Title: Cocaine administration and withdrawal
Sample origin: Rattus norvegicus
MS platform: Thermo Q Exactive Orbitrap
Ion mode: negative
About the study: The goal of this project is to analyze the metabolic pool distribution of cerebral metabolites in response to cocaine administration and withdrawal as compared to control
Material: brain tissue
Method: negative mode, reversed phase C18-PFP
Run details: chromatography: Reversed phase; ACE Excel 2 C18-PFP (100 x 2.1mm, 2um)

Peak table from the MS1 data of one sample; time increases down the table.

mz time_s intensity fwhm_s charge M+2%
597.0 235 1.4e5 2 1 -
796.5 235 7.1e4 3 - -
680.3 237 1.9e5 3 - -
907.1 237 8.6e4 2 1 3
158.2 245 2.5e6 2 1 1
157.3 245 4.6e5 2 - -
156.4 245 7.9e4 2 - -
487.3 247 8.8e5 2 1 5
243.2 247 2.6e5 2 1 -
509.3 247 1.2e5 2 1 7
975.4 247 9.1e4 2 1 15
997.4 247 5.5e4 2 1 22
444.3 247 5.6e4 2 - -
283.2 248 1.7e5 2 1 3
444.3 251 1.6e5 2 1 -
414.3 255 5.5e4 3 1 -
285.3 264 4.4e5 2 1 3
444.2 267 8.4e4 2 1 -
309.2 267 7.5e4 2 1 11
471.3 268 6.1e4 2 1 -
471.3 271 6.7e4 2 1 10
333.2 272 2.2e5 2 1 -
335.2 277 1.1e5 2 - -
293.1 279 5.8e5 2 1 3
112.0 280 1.5e5 276 - -
311.3 280 7.5e5 2 1 3
333.2 280 7.3e4 2 1 -
155.1 280 7.3e4 2 - -
243.1 281 1.6e5 2 1 2
305.1 282 5.4e4 2 1 6
422.3 284 6.6e4 2 1 -
380.0 289 1.2e5 2 1 -
382.0 289 5.9e4 2 1 -
422.3 289 1.4e5 2 1 10
313.3 292 3.8e5 2 1 3
277.2 292 7.0e4 2 1 -
361.3 293 8.9e4 2 1 -
190.2 295 5.7e6 2 1 1
241.2 295 4.4e5 3 1 -
188.4 295 2.1e5 1 - -
